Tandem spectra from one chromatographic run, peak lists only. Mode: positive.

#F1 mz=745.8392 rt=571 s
mz,intensity
108.084,9
115.076,7
150.093,7
175.136,7
177.117,7
215.161,7
233.176,9
244.173,14
264.184,8
291.115,7
315.904,9
660.968,9
670.966,8
738.841,7
742.341,7
743.580,8
744.268,7
745.837,100

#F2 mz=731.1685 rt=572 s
mz,intensity
144.083,21
195.126,29
244.020,24
311.202,19
467.310,22
543.379,29
549.359,20
596.191,18
648.241,20
655.436,22
727.466,37
727.805,32
728.138,42
728.441,24
728.501,32
728.752,21
729.533,40
731.173,100

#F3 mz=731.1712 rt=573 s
mz,intensity
108.087,10
117.090,20
133.084,12
137.109,10
223.142,11
224.138,10
243.161,10
330.228,10
453.787,10
498.338,10
701.623,12
707.125,9
727.510,9
728.006,14
728.731,12
729.526,29
729.579,16
731.164,100

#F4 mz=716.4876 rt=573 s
mz,intensity
115.075,39
117.089,29
137.107,43
173.082,21
233.179,24
244.166,19
318.214,19
398.281,18
411.167,18
458.797,18
546.686,20
677.334,19
713.345,21
713.530,22
713.832,24
714.259,20
714.830,23
716.484,100

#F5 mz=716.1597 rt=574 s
mz,intensity
87.046,54
108.088,51
117.091,99
175.133,78
195.149,75
197.081,47
215.145,47
231.163,51
233.178,100
301.205,53
389.251,59
508.699,49
525.346,78
679.453,65
713.359,49
713.537,76
714.231,59
714.582,51

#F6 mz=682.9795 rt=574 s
mz,intensity
87.045,66
101.099,65
103.077,47
117.090,99
195.153,46
233.173,65
325.225,47
345.893,47
447.819,51
495.321,50
502.419,59
556.326,46
679.453,64
679.992,50
680.482,76
680.968,62
681.153,65
681.464,100

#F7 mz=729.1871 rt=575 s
mz,intensity
87.045,33
108.084,84
175.140,32
195.148,33
275.858,31
419.236,31
460.295,43
505.341,49
511.823,33
533.861,31
576.885,32
686.431,44
725.618,35
726.506,100
726.765,33
727.018,52
727.439,40
727.496,38

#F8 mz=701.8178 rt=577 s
mz,intensity
108.090,22
137.108,16
166.127,24
175.132,32
201.139,14
244.167,27
287.068,18
311.084,13
359.242,13
485.000,15
570.383,18
621.414,18
648.112,14
678.452,15
679.458,14
698.484,14
698.999,16
701.808,100

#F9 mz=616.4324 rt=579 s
mz,intensity
243.942,28
245.936,53
246.921,24
247.937,21
269.939,22
274.933,26
331.951,42
351.960,26
373.974,20
391.969,21
393.969,42
411.368,23
455.982,28
475.994,27
477.990,57
540.002,100
558.013,30
616.431,51

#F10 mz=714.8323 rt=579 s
mz,intensity
175.132,59
186.122,76
248.143,42
273.182,37
322.164,35
351.915,50
395.249,34
447.308,57
464.319,42
507.356,34
653.888,35
654.779,50
683.485,48
711.505,51
711.568,100
711.613,37
711.681,47
712.588,63

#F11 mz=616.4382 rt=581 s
mz,intensity
243.943,40
245.937,45
246.924,33
247.932,55
267.940,34
269.935,28
287.944,29
289.946,26
311.949,22
331.956,43
351.961,40
393.971,32
455.987,37
475.996,51
477.996,37
540.006,100
558.014,27
616.440,42

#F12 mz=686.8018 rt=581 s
mz,intensity
157.122,11
197.117,11
206.141,17
271.841,11
273.187,16
277.172,12
307.116,12
357.698,11
447.294,11
549.401,12
567.303,12
621.413,11
621.918,12
679.965,11
683.453,11
683.544,21
685.295,11
686.806,100
